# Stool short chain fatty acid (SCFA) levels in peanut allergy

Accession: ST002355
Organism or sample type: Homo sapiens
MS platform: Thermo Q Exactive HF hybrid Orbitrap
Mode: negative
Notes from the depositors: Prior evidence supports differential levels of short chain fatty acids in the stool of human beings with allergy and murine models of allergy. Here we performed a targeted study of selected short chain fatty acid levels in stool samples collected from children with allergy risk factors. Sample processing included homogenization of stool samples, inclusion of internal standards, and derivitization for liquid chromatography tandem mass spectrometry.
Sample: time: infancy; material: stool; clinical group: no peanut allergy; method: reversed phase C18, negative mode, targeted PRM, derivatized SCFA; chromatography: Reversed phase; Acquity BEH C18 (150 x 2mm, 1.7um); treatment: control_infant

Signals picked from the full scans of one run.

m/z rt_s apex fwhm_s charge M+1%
239.129 351 7.3e3 5 - -
225.062 351 7.3e3 4 - -
391.897 351 5.1e3 2 - -
160.914 352 8.5e3 4 - -
168.948 352 7.6e3 2 - -
272.890 352 6.4e3 33 - -
463.897 352 6.0e3 2 - -
207.984 352 5.5e3 5 - -
324.859 352 6.3e3 16 - -
345.902 352 5.3e3 6 - -
197.923 353 2.1e4 68 - -
287.906 353 8.8e3 67 - -
199.002 353 5.5e3 4 - -
375.844 353 5.3e3 3 - -
391.889 353 5.2e3 2 - -
231.087 353 4.8e3 2 - -
244.960 353 9.5e3 63 - -
236.912 353 6.7e3 3 - -
383.852 353 6.2e3 8 - -
160.982 353 5.6e3 2 - -
238.871 353 5.5e3 3 - -
239.093 353 5.3e3 3 - -
387.876 353 7.2e3 39 - -
292.871 353 5.3e3 6 - -
411.855 353 5.0e3 4 - -
180.930 353 9.7e3 10 - -
168.923 353 7.0e3 8 - -
417.925 353 6.8e3 24 - -
204.892 353 6.2e3 8 - -
197.807 353 5.9e3 15 - -
369.861 354 7.9e3 16 - -
384.894 354 6.2e3 4 - -
207.051 354 5.7e3 14 - -
297.153 354 2.0e4 1 - -
265.928 354 9.2e3 36 - -
337.889 354 9.0e3 10 - -
189.076 354 7.5e3 41 - -
283.947 354 7.3e3 24 - -
184.889 354 7.0e3 23 - -
325.185 354 5.8e3 3 - -
236.936 354 5.0e3 4 - -
195.968 354 4.8e3 3 - -
264.929 354 7.1e3 28 - -
284.886 354 6.8e3 9 - -
161.893 354 5.8e3 21 - -
216.909 354 5.1e3 5 - -
174.914 354 1.6e4 8 - -
292.909 354 1.5e4 68 - -
235.862 354 1.0e4 8 - -
170.870 354 9.2e3 43 - -
392.870 354 7.1e3 63 - -
266.910 354 6.5e3 53 - -
171.940 354 6.1e3 8 - -
345.864 354 5.8e3 8 - -
322.893 354 5.7e3 2 - -
355.894 354 5.5e3 2 - -
160.914 355 8.9e3 3 - -
351.095 355 8.3e3 2 - -
227.053 355 6.9e3 35 - -
286.912 355 6.7e3 11 - -
379.922 355 6.2e3 22 - -
375.844 355 5.7e3 5 - -
242.875 355 5.2e3 6 - -
231.087 355 4.8e3 6 - -
318.875 355 7.1e3 28 - -
249.919 355 6.6e3 52 - -
385.880 355 5.4e3 2 - -
181.931 355 5.4e3 14 - -
411.855 355 5.0e3 4 - -
172.929 356 5.0e3 1 - -
174.998 356 1.2e4 5 - -
238.890 356 7.9e3 14 - -
180.812 356 7.9e3 5 - -
244.985 356 5.7e3 6 - -
218.970 356 1.2e4 67 - -
160.914 356 8.6e3 3 - -
241.108 356 5.0e3 3 - -
301.918 357 1.7e4 67 - -
160.841 357 1.0e4 48 - -
162.838 357 9.4e3 64 - -
182.921 357 7.7e3 34 - -
164.895 357 6.0e3 36 - -
163.039 357 8.1e3 19 - -
239.129 357 6.2e3 7 - -
190.014 357 1.3e4 2 - -
207.985 357 5.1e3 3 - -
208.961 357 4.9e3 3 - -
296.949 357 4.8e3 3 - -
196.921 358 7.6e3 64 - -
168.836 358 6.7e3 6 - -
180.923 358 1.2e4 34 - -
255.822 358 1.2e4 62 - -
295.882 358 6.6e3 33 - -
312.936 358 6.4e3 5 - -
172.830 358 5.8e3 5 - -
306.938 358 5.3e3 4 - -
250.916 358 5.0e3 5 - -
367.907 358 4.9e3 2 - -
238.871 358 4.8e3 6 - -
462.879 358 5.5e3 6 - -
469.913 358 5.3e3 5 - -
256.921 358 5.2e3 4 - -
166.961 358 5.1e3 7 - -
171.831 358 7.5e3 11 - -
350.859 358 5.9e3 6 - -
170.832 359 1.0e4 60 - -
354.069 359 9.8e3 3 - -
237.924 359 5.3e3 7 - -
219.845 359 5.0e3 3 - -
337.079 359 1.3e4 3 - -
388.874 359 6.3e3 2 - -
175.060 359 5.7e3 8 - -
241.108 359 5.1e3 6 - -
433.837 359 4.9e3 2 - -
291.074 359 1.9e4 3 - -
200.997 359 1.7e4 4 - -
189.132 359 1.2e4 2 - -
219.931 359 4.8e3 4 - -
263.890 359 5.3e3 13 - -
204.956 359 5.0e3 6 - -
247.138 360 7.2e3 2 - -
174.997 360 1.6e4 5 - -
180.930 360 1.0e4 2 - -
235.991 360 9.9e3 6 - -
160.913 360 8.4e3 9 - -
287.916 360 4.8e3 2 - -
293.126 361 1.9e4 3 - -
342.825 361 4.8e3 10 - -
257.819 361 1.1e4 62 - -
235.862 361 8.5e3 2 - -
355.856 361 6.0e3 2 - -
180.812 361 5.2e3 4 - -
174.914 361 1.4e4 2 - -
356.122 361 8.6e3 3 - -
301.935 361 6.5e3 14 - -
320.891 361 6.3e3 5 - -
187.061 362 6.9e3 62 - -
168.948 362 6.0e3 2 - -
345.864 362 6.0e3 28 - -
165.930 362 5.4e3 9 - -
335.897 362 5.1e3 10 - -
268.921 362 5.0e3 14 - -
236.912 362 4.8e3 7 - -
181.016 362 9.7e3 6 - -
267.887 362 7.6e3 39 - -
424.819 362 6.0e3 10 - -
411.855 362 5.9e3 2 - -
207.984 362 5.7e3 5 - -
197.081 362 4.9e3 9 - -
267.848 362 1.2e4 66 - -
168.948 362 8.6e3 3 - -
153.932 362 6.7e3 19 - -
375.844 362 5.9e3 12 - -
201.113 362 5.2e3 3 - -
265.851 363 1.7e4 70 - -
283.065 363 1.2e4 32 - -
180.929 363 9.2e3 8 - -
266.995 363 5.6e3 5 - -
225.002 363 5.3e3 10 - -
195.967 363 4.8e3 3 - -
364.878 363 6.7e3 10 - -
226.900 363 6.0e3 7 - -
384.894 363 6.0e3 4 - -
391.897 364 5.9e3 11 - -
259.910 364 5.7e3 2 - -
312.885 364 5.2e3 2 - -
388.874 364 5.1e3 11 - -
226.110 364 4.9e3 3 - -
308.053 364 1.1e4 3 - -
187.873 364 9.4e3 66 - -
343.894 364 7.8e3 57 - -
207.877 364 5.9e3 9 - -
189.132 364 4.9e3 1 - -
430.929 364 4.8e3 2 - -
345.902 364 5.8e3 9 - -
314.874 364 5.6e3 6 - -
159.886 364 5.3e3 8 - -
213.038 364 5.1e3 5 - -
360.858 364 5.0e3 3 - -
231.087 365 5.7e3 10 - -
190.014 365 5.4e3 3 - -
164.035 365 5.2e3 2 - -
468.897 365 6.3e3 5 - -
204.892 365 5.6e3 11 - -
352.873 365 5.4e3 4 - -
186.113 365 4.8e3 7 - -
171.831 365 8.1e3 5 - -
224.883 365 7.2e3 64 - -
173.045 365 5.2e3 3 - -
231.871 365 4.8e3 5 - -
208.983 365 6.1e3 6 - -
245.103 366 1.3e4 15 - -
240.994 366 1.3e4 3 - -
385.939 366 5.5e3 14 - -
207.984 366 5.1e3 1 - -
204.956 366 5.0e3 3 - -
236.887 366 4.8e3 2 - -
168.948 366 7.7e3 1 - -
273.098 366 6.2e3 8 - -
411.855 366 5.0e3 5 - -
